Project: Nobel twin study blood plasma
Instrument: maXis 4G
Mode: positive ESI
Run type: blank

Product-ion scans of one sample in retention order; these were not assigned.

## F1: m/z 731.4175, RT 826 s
- 86.0948: 210
- 133.1013: 92
- 149.0563: 92
- 163.1106: 351
- 183.0619: 109
- 184.0725: 999
- 194.1051: 104
- 337.2747: 150
- 392.3092: 120
- 569.3119: 125
- 667.9896: 102
- 686.4302: 123
- 727.9719: 106
- 728.5411: 139
- 728.6606: 116
- 728.6964: 97
- 729.5598: 173
- 731.4171: 426

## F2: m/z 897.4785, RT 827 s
- 107.0483: 279
- 149.0584: 339
- 163.1103: 658
- 205.1191: 119
- 219.1734: 354
- 415.1709: 149
- 416.1705: 89
- 563.2268: 999
- 564.2229: 226
- 565.2316: 94
- 619.2881: 650
- 620.2867: 203
- 675.3643: 607
- 676.3339: 96
- 729.3016: 225
- 730.2923: 107
- 731.4124: 95
- 767.3500: 90

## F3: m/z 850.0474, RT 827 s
- 184.0741: 199
- 227.9231: 59
- 245.9332: 84
- 280.1107: 46
- 285.0097: 56
- 288.0024: 55
- 301.0574: 46
- 339.9334: 69
- 355.0689: 70
- 359.0005: 46
- 531.5229: 46
- 655.9810: 50
- 775.6596: 49
- 808.0010: 999
- 808.9946: 72
- 846.8629: 51
- 847.2455: 66
- 850.0425: 202

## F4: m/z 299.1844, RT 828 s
- 85.1006: 91
- 98.9179: 86
- 119.9540: 60
- 130.0774: 69
- 149.0951: 69
- 153.0427: 77
- 167.9690: 75
- 174.0662: 82
- 209.0815: 44
- 211.1183: 66
- 253.1718: 122
- 282.2753: 27
- 299.1829: 999

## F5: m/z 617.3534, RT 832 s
- 133.1039: 179
- 186.9594: 193
- 219.1738: 434
- 221.9343: 189
- 232.9172: 217
- 244.9235: 320
- 254.0206: 179
- 254.9338: 250
- 259.1711: 999
- 275.0462: 179
- 288.9312: 231
- 313.1661: 207
- 315.9192: 179
- 572.5706: 212
- 614.5546: 259
- 615.3418: 259
- 615.5244: 368
- 617.3558: 236

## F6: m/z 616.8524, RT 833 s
- 80.9483: 358
- 149.0638: 379
- 184.0725: 368
- 221.1262: 505
- 223.0585: 389
- 226.0442: 400
- 259.1678: 999
- 270.9771: 347
- 282.8366: 452
- 291.2021: 452
- 311.1253: 358
- 323.1472: 368
- 336.1299: 641
- 406.1479: 400
- 463.8413: 358
- 477.9906: 431
- 602.5686: 389
- 614.5286: 558

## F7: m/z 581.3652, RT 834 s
- 85.0637: 88
- 140.0838: 60
- 193.1940: 58
- 197.0857: 104
- 203.1059: 69
- 239.1186: 58
- 261.0549: 57
- 273.9223: 79
- 274.8883: 76
- 279.8953: 66
- 280.1158: 65
- 283.0291: 79
- 353.2664: 57
- 365.2390: 77
- 373.1902: 58
- 415.0184: 60
- 579.3516: 69
- 581.3678: 999

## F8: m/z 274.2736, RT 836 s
- 107.9635: 64
- 155.0572: 28
- 165.0528: 69
- 190.0986: 73
- 190.9043: 41
- 205.1414: 41
- 215.9980: 52
- 216.9338: 97
- 250.0275: 56
- 251.8634: 58
- 255.2534: 56
- 256.2499: 65
- 267.0478: 67
- 272.7331: 79
- 274.2766: 999

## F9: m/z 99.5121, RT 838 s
- 78.9973: 366
- 88.0051: 219
- 93.0011: 284
- 97.0100: 999
- 97.9993: 374

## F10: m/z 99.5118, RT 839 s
- 78.9976: 216
- 88.0032: 500
- 97.0089: 999
- 98.0068: 100

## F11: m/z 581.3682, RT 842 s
- 80.9469: 216
- 90.9756: 101
- 107.9665: 137
- 172.9767: 118
- 189.0167: 115
- 216.0139: 112
- 267.1271: 101
- 291.8750: 115
- 318.9011: 93
- 341.9380: 99
- 351.0880: 101
- 367.1666: 129
- 480.2542: 110
- 522.9552: 104
- 568.8164: 112
- 579.2970: 104
- 579.6346: 104
- 581.3677: 999

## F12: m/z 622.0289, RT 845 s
- 80.9468: 58
- 107.9700: 35
- 158.9649: 98
- 187.9185: 40
- 227.0666: 40
- 227.9267: 75
- 251.8696: 38
- 265.9385: 35
- 270.9410: 38
- 281.8513: 37
- 290.9276: 64
- 324.7301: 37
- 331.1586: 38
- 540.0101: 44
- 564.2631: 39
- 618.8875: 34
- 619.4186: 39
- 622.0275: 999

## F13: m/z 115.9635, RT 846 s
- 92.9476: 84
- 115.9637: 999

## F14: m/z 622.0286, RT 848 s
- 80.9458: 91
- 133.9855: 61
- 184.8841: 72
- 216.9247: 63
- 226.1074: 61
- 229.1140: 69
- 248.9834: 71
- 269.9316: 137
- 277.9260: 67
- 329.9524: 101
- 366.7907: 78
- 369.1420: 87
- 425.9179: 60
- 475.9990: 64
- 540.0003: 66
- 558.0123: 97
- 620.3776: 66
- 622.0276: 999

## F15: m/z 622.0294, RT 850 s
- 169.9535: 65
- 210.9198: 55
- 239.0947: 58
- 248.9168: 68
- 255.0813: 58
- 289.9384: 66
- 313.1896: 77
- 361.0190: 56
- 393.9746: 56
- 397.2417: 83
- 434.2332: 53
- 455.9889: 63
- 457.1147: 83
- 475.9978: 56
- 525.4175: 68
- 559.5173: 114
- 577.3728: 56
- 622.0258: 999

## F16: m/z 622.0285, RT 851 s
- 107.9659: 43
- 170.0287: 51
- 175.0339: 46
- 196.8666: 59
- 212.9156: 82
- 227.9292: 43
- 229.9212: 71
- 238.8472: 48
- 246.9240: 66
- 281.0907: 46
- 282.2855: 88
- 284.8167: 55
- 290.9109: 47
- 455.9862: 72
- 540.0294: 104
- 559.5249: 105
- 561.0754: 47
- 622.0292: 999

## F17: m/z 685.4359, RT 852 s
- 135.0010: 204
- 146.9925: 194
- 173.0770: 179
- 184.8854: 262
- 206.1374: 209
- 210.9259: 175
- 328.9362: 194
- 352.6710: 223
- 374.9531: 194
- 393.2201: 184
- 446.7698: 204
- 503.3213: 228
- 559.5187: 194
- 560.5377: 330
- 583.8775: 189
- 631.6056: 204
- 683.4225: 247
- 685.4407: 999

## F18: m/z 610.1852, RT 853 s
- 80.9477: 308
- 225.0424: 233
- 239.0903: 238
- 250.9687: 312
- 266.0217: 233
- 281.0533: 330
- 287.9926: 220
- 299.0634: 656
- 300.0722: 242
- 355.0673: 990
- 356.0645: 695
- 359.0288: 242
- 386.9417: 220
- 415.0362: 255
- 443.0506: 273
- 530.2766: 211
- 577.1245: 286
- 610.1798: 999

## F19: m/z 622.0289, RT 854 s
- 152.1566: 63
- 181.0882: 60
- 181.8180: 60
- 221.1140: 67
- 273.9580: 61
- 283.8369: 64
- 291.9266: 93
- 388.9692: 57
- 391.9801: 73
- 393.9711: 86
- 478.0134: 63
- 540.0037: 103
- 558.0222: 131
- 559.5202: 216
- 560.5219: 186
- 561.5065: 71
- 581.3896: 70
- 622.0298: 999

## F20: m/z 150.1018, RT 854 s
- 80.9434: 379
- 93.0455: 137
- 109.0385: 85
- 109.0793: 228
- 110.0814: 496
- 111.0734: 150
- 116.9681: 372
- 118.9693: 574
- 126.9649: 176
- 130.0672: 274
- 133.0720: 268
- 150.1015: 999

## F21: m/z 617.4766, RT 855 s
- 111.1193: 87
- 222.0340: 80
- 246.9292: 73
- 283.8478: 82
- 318.8406: 70
- 353.0646: 68
- 371.9638: 85
- 496.0958: 71
- 557.6984: 84
- 559.5189: 999
- 560.5291: 541
- 561.5214: 151
- 571.9554: 70
- 614.3518: 113
- 614.6703: 71
- 615.5529: 103
- 615.5954: 244
- 615.6993: 70

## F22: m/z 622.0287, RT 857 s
- 224.1613: 60
- 243.9474: 61
- 264.2564: 66
- 289.9365: 84
- 292.9280: 64
- 310.3365: 77
- 331.9534: 87
- 349.9784: 61
- 418.3608: 60
- 475.9971: 72
- 540.0112: 93
- 559.5115: 208
- 560.5101: 139
- 561.5167: 79
- 583.4741: 63
- 619.5023: 64
- 620.3815: 87
- 622.0277: 999

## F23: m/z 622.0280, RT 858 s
- 107.9656: 62
- 175.1421: 68
- 190.9049: 120
- 203.9798: 67
- 204.9759: 65
- 212.9130: 170
- 228.0620: 60
- 246.9853: 60
- 331.9545: 73
- 339.0462: 68
- 351.9626: 98
- 413.9646: 62
- 456.0020: 67
- 560.5131: 68
- 596.3624: 82
- 604.5980: 67
- 618.8408: 77
- 622.0298: 999

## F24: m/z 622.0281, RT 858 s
- 80.9473: 64
- 171.0667: 68
- 192.0283: 50
- 254.8287: 70
- 265.0268: 48
- 267.0953: 66
- 283.8402: 59
- 351.9648: 51
- 397.1889: 50
- 487.0000: 51
- 540.0185: 75
- 558.0137: 71
- 559.5251: 75
- 561.5171: 79
- 603.0176: 62
- 619.4531: 61
- 619.5234: 67
- 622.0307: 999

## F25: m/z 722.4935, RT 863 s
- 327.0774: 42
- 383.1398: 56
- 439.2027: 39
- 495.2672: 79
- 551.3293: 69
- 607.3945: 34
- 663.4545: 115
- 664.4559: 51
- 685.4368: 999
- 686.4404: 319

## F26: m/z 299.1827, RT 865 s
- 96.9179: 54
- 133.9883: 58
- 155.9757: 50
- 180.9951: 78
- 206.9998: 64
- 213.9873: 58
- 219.0953: 62
- 227.1266: 62
- 241.0741: 62
- 253.0722: 83
- 254.1811: 72
- 260.9350: 41
- 299.1856: 999

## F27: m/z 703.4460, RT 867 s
- 124.9975: 88
- 184.0730: 984
- 185.0762: 126
- 252.0535: 126
- 327.0704: 121
- 383.1400: 180
- 439.2065: 320
- 495.2649: 284
- 551.3443: 74
- 552.3335: 101
- 607.3965: 113
- 663.4541: 340
- 664.4596: 94
- 685.4460: 99
- 686.4606: 112
- 687.4532: 68
- 701.3385: 151
- 701.4128: 999

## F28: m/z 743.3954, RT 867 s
- 82.9443: 31
- 83.0609: 137
- 184.0735: 175
- 685.4359: 999
- 686.4393: 427
- 687.4399: 89
- 743.3962: 112

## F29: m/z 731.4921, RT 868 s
- 184.0722: 142
- 685.4319: 34
- 686.4395: 632
- 687.4428: 999
- 688.4453: 230
- 689.4548: 31

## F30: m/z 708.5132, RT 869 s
- 184.0719: 651
- 274.6978: 223
- 327.0748: 366
- 383.1409: 809
- 439.2019: 999
- 495.2683: 823
- 496.2700: 402
- 551.3321: 585
- 552.3329: 370
- 607.4008: 435
- 663.4514: 856
- 664.4109: 402
- 664.4665: 274
- 705.5027: 212
- 705.7338: 234
- 705.8260: 322
- 706.1478: 260
- 708.5175: 571

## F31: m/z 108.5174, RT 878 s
- 78.9991: 999
- 98.0099: 842
- 106.0135: 392

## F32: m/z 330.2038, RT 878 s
- 119.9821: 38
- 124.0864: 191
- 142.9925: 34
- 148.0885: 129
- 165.1166: 164
- 189.1187: 71
- 207.1245: 999
- 208.1274: 76
- 230.1330: 99
- 258.8638: 41
- 281.8960: 34
- 286.8794: 38
- 308.9026: 46
- 330.2068: 161

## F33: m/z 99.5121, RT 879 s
- 78.9988: 138
- 79.9960: 34
- 83.9963: 70
- 88.0041: 680
- 89.0022: 165
- 97.0094: 999
- 98.0058: 242

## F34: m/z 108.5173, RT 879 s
- 78.0011: 207
- 78.9971: 226
- 79.9400: 148
- 87.0041: 153
- 88.0033: 738
- 96.8884: 172
- 97.0095: 999
- 98.0080: 586
- 98.9618: 138
- 100.0048: 177
- 106.0144: 389

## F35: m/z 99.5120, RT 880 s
- 78.9986: 185
- 83.9958: 47
- 88.0039: 782
- 89.0021: 133
- 97.0095: 999
- 98.0065: 245

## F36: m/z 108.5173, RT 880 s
- 75.9435: 88
- 78.9827: 138
- 78.9991: 533
- 79.9379: 101
- 81.9388: 125
- 87.0035: 67
- 88.0031: 257
- 97.0093: 999
- 97.0368: 165
- 97.0708: 37
- 98.0120: 884
- 105.0154: 95
- 106.0123: 105
- 107.0171: 813

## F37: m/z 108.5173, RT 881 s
- 78.9984: 86
- 80.9412: 35
- 87.0037: 87
- 88.0034: 191
- 89.0035: 56
- 97.0110: 218
- 97.0279: 45
- 98.0132: 999
- 106.0129: 128

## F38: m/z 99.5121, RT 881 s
- 78.9993: 185
- 79.9968: 67
- 83.9956: 38
- 88.0040: 709
- 89.0012: 97
- 97.0093: 999
- 98.0063: 247

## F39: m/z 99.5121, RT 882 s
- 78.9988: 101
- 79.9949: 57
- 88.0043: 642
- 89.0011: 119
- 93.0013: 52
- 97.0090: 999
- 98.0062: 327

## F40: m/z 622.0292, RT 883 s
- 125.9911: 23
- 170.9680: 29
- 173.9698: 23
- 212.9170: 48
- 227.9314: 24
- 229.9177: 25
- 245.9328: 56
- 274.9321: 43
- 393.9633: 68
- 411.7759: 24
- 475.9886: 54
- 529.4504: 25
- 540.0073: 112
- 542.4550: 27
- 558.0166: 35
- 570.9513: 29
- 587.0942: 24
- 622.0310: 999

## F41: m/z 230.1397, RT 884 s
- 84.9584: 63
- 115.9644: 26
- 117.9883: 54
- 119.9717: 40
- 124.0860: 150
- 137.0026: 40
- 145.9283: 42
- 146.9588: 38
- 148.0876: 48
- 149.0829: 71
- 150.9431: 43
- 157.1050: 29
- 164.0133: 25
- 172.9635: 47
- 174.0656: 44
- 200.9651: 38
- 205.9916: 40
- 230.1417: 999

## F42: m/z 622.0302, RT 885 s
- 116.9736: 26
- 125.9891: 28
- 184.9714: 30
- 228.9098: 30
- 229.9178: 56
- 247.9366: 25
- 266.9256: 27
- 269.9368: 37
- 274.9355: 27
- 287.9465: 30
- 292.9211: 30
- 349.9585: 38
- 393.9765: 46
- 457.9871: 26
- 540.0045: 117
- 541.0195: 28
- 558.0231: 56
- 622.0303: 999

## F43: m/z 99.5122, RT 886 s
- 78.9993: 222
- 79.0193: 184
- 79.9985: 117
- 83.9968: 81
- 87.0053: 202
- 88.0046: 999
- 88.0228: 240
- 88.0588: 76
- 89.0012: 97
- 90.9503: 83
- 94.0294: 92
- 96.0096: 195
- 96.9679: 108
- 97.0095: 723
- 97.0290: 346
- 98.0069: 65

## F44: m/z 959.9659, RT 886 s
- 129.1056: 208
- 136.0776: 215
- 204.8817: 150
- 205.0179: 128
- 250.9411: 234
- 263.9340: 138
- 301.1203: 131
- 491.3366: 199
- 533.0516: 179
- 537.9646: 141
- 571.0580: 202
- 725.8256: 166
- 768.0988: 157
- 826.6175: 141
- 921.9957: 240
- 956.7485: 160
- 958.0156: 176
- 959.9673: 999

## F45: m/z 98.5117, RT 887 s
- 77.9986: 110
- 78.0206: 59
- 78.9970: 73
- 81.9601: 62
- 82.0129: 46
- 85.0216: 90
- 87.0035: 999
- 88.0044: 66
- 95.0116: 96
- 95.9893: 116
- 96.0081: 395
- 96.0336: 131
- 97.0075: 262

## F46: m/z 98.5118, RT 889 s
- 77.9975: 282
- 82.9978: 83
- 85.0216: 81
- 86.0065: 91
- 87.0025: 509
- 87.0261: 93
- 87.1100: 110
- 88.0021: 89
- 96.0088: 999
- 96.0304: 95
- 96.0667: 49
- 97.0075: 153

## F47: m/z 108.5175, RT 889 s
- 77.9993: 113
- 81.9387: 48
- 81.9598: 38
- 82.9961: 101
- 84.0617: 44
- 87.0039: 999
- 88.0221: 51
- 95.0066: 46
- 95.0346: 55
- 96.0094: 327
- 96.9982: 49
- 97.0277: 44
- 97.9538: 38
- 98.0153: 138
- 99.0152: 65
- 105.0174: 48

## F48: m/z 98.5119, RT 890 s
- 77.9974: 200
- 82.9938: 110
- 83.0173: 112
- 87.0044: 933
- 87.1088: 56
- 88.0032: 107
- 88.0222: 173
- 90.0102: 100
- 96.0082: 999
- 97.0085: 266

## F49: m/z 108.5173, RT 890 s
- 77.9987: 162
- 82.9966: 71
- 86.0048: 54
- 87.0038: 999
- 88.0245: 42
- 96.0082: 541
- 96.0309: 43
- 96.9868: 34
- 97.0298: 129
- 97.9910: 38
- 98.0142: 92
- 104.0179: 40
- 105.0170: 86
- 106.0336: 74

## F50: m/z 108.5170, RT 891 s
- 77.0010: 121
- 77.9996: 380
- 81.9365: 165
- 86.0067: 220
- 87.0038: 999
- 95.0138: 57
- 96.0089: 696
- 98.0133: 282
- 99.0134: 111
- 99.9437: 39
- 105.0152: 150
- 105.0375: 85
- 106.0342: 106

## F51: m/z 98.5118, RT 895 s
- 77.9981: 249
- 82.9963: 98
- 87.0038: 999
- 95.0128: 47
- 96.0092: 719

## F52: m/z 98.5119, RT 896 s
- 77.9984: 369
- 82.9972: 30
- 86.0054: 39
- 87.0043: 999
- 87.1004: 32
- 90.9475: 38
- 95.0088: 57
- 96.0094: 797

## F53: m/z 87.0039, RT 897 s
- 82.0009: 619
- 87.0062: 999

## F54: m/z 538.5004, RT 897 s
- 228.9036: 125
- 229.9205: 273
- 330.9649: 89
- 381.8070: 165
- 386.4756: 129
- 453.9568: 122
- 454.9312: 94
- 459.1264: 92
- 470.8230: 99
- 487.7019: 118
- 498.4967: 578
- 507.2966: 115
- 507.4989: 999
- 507.9966: 411
- 509.9866: 106
- 511.0128: 89
- 516.5102: 120
- 519.0065: 110

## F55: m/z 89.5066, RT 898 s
- 77.9983: 290
- 79.0011: 32
- 81.9372: 74
- 81.9980: 31
- 82.9971: 33
- 87.0041: 999

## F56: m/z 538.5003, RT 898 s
- 291.2881: 114
- 300.8298: 140
- 348.9338: 126
- 350.1854: 146
- 453.7823: 200
- 460.2762: 123
- 475.3101: 140
- 498.4886: 123
- 499.0071: 174
- 499.0927: 168
- 500.9877: 183
- 503.5604: 140
- 507.5011: 203
- 509.9973: 876
- 510.9264: 126
- 519.0114: 999
- 526.9840: 126
- 535.4741: 123

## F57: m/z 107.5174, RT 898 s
- 77.9987: 206
- 81.9366: 83
- 82.9955: 61
- 86.0068: 145
- 87.0042: 999
- 88.9333: 83
- 90.9459: 52
- 96.0087: 293
- 99.0139: 66
- 99.9476: 62
- 105.0129: 41
- 105.9344: 116

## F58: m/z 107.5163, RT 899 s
- 77.9986: 65
- 81.9367: 102
- 81.9998: 37
- 86.0059: 72
- 87.0039: 999
- 88.9321: 59
- 90.9480: 95
- 96.0091: 321
- 99.0138: 67
- 105.9337: 76

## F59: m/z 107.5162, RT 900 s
- 77.0009: 43
- 77.9989: 179
- 81.9384: 346
- 82.9966: 43
- 86.0067: 110
- 87.0039: 999
- 88.9319: 89
- 89.9381: 86
- 90.9041: 84
- 90.9475: 85
- 95.0123: 47
- 96.0101: 337
- 97.0074: 43
- 99.9478: 259
- 105.9322: 44

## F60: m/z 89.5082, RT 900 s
- 77.0014: 75
- 77.9989: 195
- 81.9385: 291
- 82.9959: 51
- 86.0100: 67
- 87.0045: 999

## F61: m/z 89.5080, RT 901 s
- 77.0007: 47
- 77.9984: 113
- 78.9992: 40
- 79.9440: 33
- 81.9353: 212
- 86.0076: 144
- 87.0036: 999
- 88.0049: 47
